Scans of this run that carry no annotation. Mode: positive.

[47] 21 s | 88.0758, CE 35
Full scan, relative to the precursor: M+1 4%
50.4976:82 58.5501:104 63.7644:90 72.0812:999 80.2544:107

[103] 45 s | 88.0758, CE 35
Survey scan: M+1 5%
51.1695:101 72.0811:999 81.9098:132

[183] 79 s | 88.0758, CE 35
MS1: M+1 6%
54.4601:125 71.8369:119 72.0811:999 74.8151:136

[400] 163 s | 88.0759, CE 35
56.1246:91 60.1098:90 72.0811:999

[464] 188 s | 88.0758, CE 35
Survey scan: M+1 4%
72.0812:999 72.9238:154 81.7701:157

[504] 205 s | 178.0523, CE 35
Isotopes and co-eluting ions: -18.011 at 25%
111.1386:823 146.8733:771 148.0021:757 163.0861:999

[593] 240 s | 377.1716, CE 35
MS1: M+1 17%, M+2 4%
212.0942:999

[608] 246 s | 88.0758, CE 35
58.2033:76 62.3717:92 68.1911:87 71.1323:82 72.0811:999

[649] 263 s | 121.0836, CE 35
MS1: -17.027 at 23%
64.8970:188 65.9303:201 82.0138:174 88.0067:205 100.0244:999 118.0349:958

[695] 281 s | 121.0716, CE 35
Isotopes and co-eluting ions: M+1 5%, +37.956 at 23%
61.0402:999

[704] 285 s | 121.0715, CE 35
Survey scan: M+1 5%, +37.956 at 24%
63.0823:139 66.9076:176 100.0243:726 118.0346:999

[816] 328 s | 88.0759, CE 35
60.0159:109 72.0813:999 80.0236:104

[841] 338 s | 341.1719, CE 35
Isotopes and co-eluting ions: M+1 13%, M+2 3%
212.0941:999

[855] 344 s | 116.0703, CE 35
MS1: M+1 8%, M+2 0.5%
70.0655:999 116.0704:444

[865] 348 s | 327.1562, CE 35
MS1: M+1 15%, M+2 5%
212.0939:999

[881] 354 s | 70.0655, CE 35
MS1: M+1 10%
68.0498:13 70.0655:999

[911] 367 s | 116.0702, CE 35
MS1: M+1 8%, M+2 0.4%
70.0655:999 116.0703:445

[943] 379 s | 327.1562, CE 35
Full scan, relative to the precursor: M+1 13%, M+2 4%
212.0941:999

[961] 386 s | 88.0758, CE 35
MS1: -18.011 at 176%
53.0318:78 67.3224:114 70.7366:114 72.0811:999 77.8196:89

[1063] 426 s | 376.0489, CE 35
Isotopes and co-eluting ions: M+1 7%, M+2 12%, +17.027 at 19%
126.0215:999

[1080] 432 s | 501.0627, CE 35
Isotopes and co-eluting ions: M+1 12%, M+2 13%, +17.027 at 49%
126.0215:999 251.0354:57

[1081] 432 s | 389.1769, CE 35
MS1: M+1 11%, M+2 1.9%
104.1069:999 124.9993:53 184.0725:66 258.1088:406

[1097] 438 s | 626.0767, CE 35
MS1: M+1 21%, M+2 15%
126.0215:999 251.0354:312

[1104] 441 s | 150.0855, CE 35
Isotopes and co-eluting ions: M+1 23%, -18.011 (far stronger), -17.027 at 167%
86.0513:557 87.0546:232 103.0775:43 104.0616:32 133.0594:999 150.0859:80

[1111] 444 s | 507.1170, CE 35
132.0761:999

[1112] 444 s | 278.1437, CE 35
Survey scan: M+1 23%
90.0551:118 132.0762:999

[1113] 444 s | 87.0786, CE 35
51.8302:300 65.5746:300 66.6069:354 70.0291:999

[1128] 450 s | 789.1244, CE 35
97.0287:58 136.0612:999 232.0814:126 348.0683:185 428.0343:239

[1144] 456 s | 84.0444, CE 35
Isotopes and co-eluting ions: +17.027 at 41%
56.0500:166 84.0446:999

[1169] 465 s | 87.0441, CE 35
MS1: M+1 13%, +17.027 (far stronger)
69.0338:11 69.0532:12 70.0372:224 87.0442:999

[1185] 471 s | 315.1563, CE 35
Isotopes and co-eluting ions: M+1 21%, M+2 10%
184.0725:262 212.0940:999

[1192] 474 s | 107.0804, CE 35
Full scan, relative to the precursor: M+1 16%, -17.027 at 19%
61.0482:65 72.0439:200 89.0703:259 90.0543:999 107.0806:74

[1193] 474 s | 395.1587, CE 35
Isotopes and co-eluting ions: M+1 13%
86.0966:44 184.0726:999

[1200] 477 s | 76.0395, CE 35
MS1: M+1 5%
51.2429:31 56.6909:32 59.4558:33 66.8323:35 71.7266:41 76.0396:999

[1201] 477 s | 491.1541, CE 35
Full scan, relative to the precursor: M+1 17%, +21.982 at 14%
86.0966:46 184.0726:999

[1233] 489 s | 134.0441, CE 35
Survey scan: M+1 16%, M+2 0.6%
70.0291:34 74.0240:999 88.0395:889 116.0340:168 134.0443:121

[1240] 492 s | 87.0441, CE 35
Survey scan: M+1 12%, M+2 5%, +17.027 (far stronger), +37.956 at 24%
69.0340:13 69.0531:10 70.0372:237 87.0442:999

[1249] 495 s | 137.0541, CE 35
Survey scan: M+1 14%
76.0309:776 91.0497:999 92.1281:362 98.9212:402 133.8584:452

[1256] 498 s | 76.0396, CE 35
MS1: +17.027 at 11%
50.1444:205 58.0657:341 58.6745:238 63.4246:267 70.9546:252 76.0398:999

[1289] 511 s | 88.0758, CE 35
51.9420:127 52.6493:130 53.6383:122 58.4578:136 72.0812:999 79.5233:155

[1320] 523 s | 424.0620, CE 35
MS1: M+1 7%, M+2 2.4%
142.0258:999

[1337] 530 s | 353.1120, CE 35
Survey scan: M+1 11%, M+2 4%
212.0941:999

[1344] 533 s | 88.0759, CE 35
56.0748:119 72.0811:999 76.1371:135 84.4355:125

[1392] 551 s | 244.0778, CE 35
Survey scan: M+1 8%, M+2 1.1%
203.0516:999

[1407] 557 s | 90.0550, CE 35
58.5943:101 60.0322:117 70.4172:124 72.0812:999 76.6860:134 82.3958:147

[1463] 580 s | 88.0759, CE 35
71.2333:100 72.0811:999 77.5494:101 77.6175:107

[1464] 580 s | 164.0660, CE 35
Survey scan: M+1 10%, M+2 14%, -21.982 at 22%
102.0215:494 105.8720:400 118.0858:589 120.0806:882 124.0869:999

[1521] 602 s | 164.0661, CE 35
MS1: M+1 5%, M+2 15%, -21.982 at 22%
53.2954:211 57.4519:243 62.1465:224 78.1329:267 91.2862:275 116.6497:301 120.0810:999 124.0870:703 135.3671:347 139.8296:274

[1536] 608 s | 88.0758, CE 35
51.2742:101 59.7154:111 60.1486:109 72.0812:999 79.7927:132 83.9273:107

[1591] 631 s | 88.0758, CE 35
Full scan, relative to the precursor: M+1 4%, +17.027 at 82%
55.0210:119 72.0811:999 75.8852:115 77.1112:138

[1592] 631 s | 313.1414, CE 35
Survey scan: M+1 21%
91.0544:999 149.0228:465 193.1329:55

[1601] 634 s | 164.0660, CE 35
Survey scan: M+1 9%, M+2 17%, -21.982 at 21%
118.0859:538 120.0803:999 124.0867:695 149.0223:611

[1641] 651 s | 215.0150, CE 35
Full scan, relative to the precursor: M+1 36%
71.9089:184 90.0916:255 134.1044:203 180.7918:222 215.0149:999

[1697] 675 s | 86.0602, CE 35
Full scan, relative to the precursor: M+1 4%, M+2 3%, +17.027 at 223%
69.0337:57 86.0602:999

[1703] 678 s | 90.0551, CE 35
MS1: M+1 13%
50.0426:132 52.9122:141 62.0789:141 72.0811:999

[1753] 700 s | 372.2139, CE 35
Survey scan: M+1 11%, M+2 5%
212.0941:999

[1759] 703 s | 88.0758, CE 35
72.0811:999 82.7447:127

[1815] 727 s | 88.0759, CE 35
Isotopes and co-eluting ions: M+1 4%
54.9107:112 67.5280:107 69.4425:97 71.1376:117 72.0812:999 73.0843:145 82.4308:105

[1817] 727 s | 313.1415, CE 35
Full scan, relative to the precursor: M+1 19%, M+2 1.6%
91.0543:999 149.0227:467 193.1328:62

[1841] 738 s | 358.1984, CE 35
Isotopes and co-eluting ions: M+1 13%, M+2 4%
212.0941:999

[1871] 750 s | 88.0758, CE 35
52.4208:110 65.9658:127 72.0812:999 73.0845:188

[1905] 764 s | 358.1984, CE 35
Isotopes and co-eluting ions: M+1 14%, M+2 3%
212.0941:999

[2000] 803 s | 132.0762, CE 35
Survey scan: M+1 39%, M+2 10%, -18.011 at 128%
80.8990:140 86.0969:669 90.0554:740 132.0767:999

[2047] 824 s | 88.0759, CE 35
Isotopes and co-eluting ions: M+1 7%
52.3903:140 69.8505:171 72.0811:999 73.0846:510 80.7556:140 81.3485:156

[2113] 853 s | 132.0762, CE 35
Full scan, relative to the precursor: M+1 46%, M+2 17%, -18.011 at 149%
52.9064:113 86.0966:601 90.0552:801 132.0764:999

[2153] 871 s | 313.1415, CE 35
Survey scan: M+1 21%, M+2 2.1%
91.0544:999 149.0228:515 193.1337:40

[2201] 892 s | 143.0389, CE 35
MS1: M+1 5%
97.0077:155 120.0234:999 143.0386:38

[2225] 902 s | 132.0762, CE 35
50.0308:214 86.0602:489 86.0967:838 90.0552:827 122.1458:314 132.0766:999

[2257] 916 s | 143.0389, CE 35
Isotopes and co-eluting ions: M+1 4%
97.0077:109 120.0233:999 143.0389:31

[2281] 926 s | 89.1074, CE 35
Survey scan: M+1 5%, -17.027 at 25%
72.0812:999

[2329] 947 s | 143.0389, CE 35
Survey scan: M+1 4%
97.0077:175 102.0129:34 120.0233:999

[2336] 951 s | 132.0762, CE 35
69.0343:256 86.0602:496 86.0965:511 90.0552:999 132.0760:644

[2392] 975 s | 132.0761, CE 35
86.0967:999 87.0616:279 90.0556:724 132.0764:975

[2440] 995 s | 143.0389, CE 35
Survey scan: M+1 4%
97.0075:168 98.0604:31 120.0233:999

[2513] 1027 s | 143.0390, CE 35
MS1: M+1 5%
97.0076:174 102.0132:32 120.0233:999 143.0396:36

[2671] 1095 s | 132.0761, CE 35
54.9417:289 63.0818:305 74.9535:327 86.0603:427 86.0966:999 90.0552:711 114.0549:456 116.9591:325 132.0768:683

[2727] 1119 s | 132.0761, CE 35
72.9242:377 82.9835:438 86.0602:746 86.0967:999 90.0552:850 110.9919:422 132.0764:510

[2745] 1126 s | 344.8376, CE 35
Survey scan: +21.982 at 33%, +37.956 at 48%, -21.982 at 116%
144.9274:31 160.9007:937 176.8746:999

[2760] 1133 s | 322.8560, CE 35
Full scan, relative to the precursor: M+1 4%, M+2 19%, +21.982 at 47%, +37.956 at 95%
94.9297:62 160.9006:999 176.8746:436

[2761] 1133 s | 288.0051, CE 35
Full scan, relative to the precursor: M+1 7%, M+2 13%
108.9471:161 210.7563:175 243.9792:999 258.1593:174

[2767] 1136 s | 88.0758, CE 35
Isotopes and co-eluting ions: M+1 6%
72.0779:245 72.0811:999 73.0847:577 81.8899:166

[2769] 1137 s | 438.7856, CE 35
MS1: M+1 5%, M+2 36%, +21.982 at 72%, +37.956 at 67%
176.8746:999

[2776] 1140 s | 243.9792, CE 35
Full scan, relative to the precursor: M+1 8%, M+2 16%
65.0522:723 86.8789:802 103.0286:999 118.8443:708 197.0059:819 205.0932:913 226.1801:908

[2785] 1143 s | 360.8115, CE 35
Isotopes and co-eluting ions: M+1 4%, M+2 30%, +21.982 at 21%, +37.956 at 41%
160.9007:165 176.8746:999

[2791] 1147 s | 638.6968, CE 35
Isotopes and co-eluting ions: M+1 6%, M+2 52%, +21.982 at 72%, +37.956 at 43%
176.8746:999 314.7856:113

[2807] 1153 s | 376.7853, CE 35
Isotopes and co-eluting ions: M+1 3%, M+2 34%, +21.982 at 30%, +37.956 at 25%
176.8746:999

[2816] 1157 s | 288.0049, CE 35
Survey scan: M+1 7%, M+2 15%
87.1042:287 188.1863:334 193.0670:270 243.9808:999

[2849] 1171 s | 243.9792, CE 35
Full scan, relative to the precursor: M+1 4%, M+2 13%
124.9706:594 174.1218:658 198.1129:999 226.1090:803

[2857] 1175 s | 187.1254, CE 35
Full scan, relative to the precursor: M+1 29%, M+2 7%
51.4898:128 69.5409:135 81.2101:152 83.0860:246 88.0218:999 128.6852:152 140.1877:158 149.6235:145 161.4799:140 187.1269:528

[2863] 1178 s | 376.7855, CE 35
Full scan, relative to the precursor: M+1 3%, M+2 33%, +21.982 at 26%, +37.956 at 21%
176.8746:999

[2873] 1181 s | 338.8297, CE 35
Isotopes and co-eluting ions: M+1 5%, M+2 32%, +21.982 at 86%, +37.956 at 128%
94.9298:40 176.8746:999

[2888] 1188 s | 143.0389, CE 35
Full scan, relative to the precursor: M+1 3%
97.0076:170 97.1015:42 120.0233:999 143.0395:55

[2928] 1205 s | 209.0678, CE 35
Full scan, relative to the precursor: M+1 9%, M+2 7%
54.3575:736 59.1872:714 63.2725:999 76.7923:810 88.7065:835 91.2862:867 95.1695:778

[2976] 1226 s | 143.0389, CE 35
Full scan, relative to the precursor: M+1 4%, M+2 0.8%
97.0075:181 102.0128:38 120.0233:999

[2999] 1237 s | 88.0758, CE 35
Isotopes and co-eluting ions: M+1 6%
72.0811:999 72.9946:138 73.0846:163 81.9229:136

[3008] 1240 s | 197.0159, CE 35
58.9619:37 100.0874:42 118.0206:39 150.9761:86 155.9898:48 156.1977:40 174.0001:999 174.9842:972

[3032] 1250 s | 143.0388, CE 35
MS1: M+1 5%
97.0076:167 120.0233:999

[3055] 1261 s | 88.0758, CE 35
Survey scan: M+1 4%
55.8718:95 57.0770:115 68.9812:135 72.0811:999 72.6955:105

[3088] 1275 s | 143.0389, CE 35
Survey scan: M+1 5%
97.0075:194 102.0129:34 120.0233:999 143.0395:36

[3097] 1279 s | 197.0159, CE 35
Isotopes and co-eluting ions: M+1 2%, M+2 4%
112.0826:33 118.1364:38 150.9766:72 168.9870:55 174.0004:894 174.9842:999 192.0115:85

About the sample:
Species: Mus musculus
Acquired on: Thermo Q Exactive Orbitrap
Study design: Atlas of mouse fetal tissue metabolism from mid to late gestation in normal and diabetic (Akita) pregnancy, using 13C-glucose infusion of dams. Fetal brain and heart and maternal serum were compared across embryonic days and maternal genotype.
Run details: material: fetal brain; treatment: 13C-glucose infusion of dam for 3 hours; genotype: wild type dam; time: embryonic day 18; health: normal pregnancy (euglycemic)
Title: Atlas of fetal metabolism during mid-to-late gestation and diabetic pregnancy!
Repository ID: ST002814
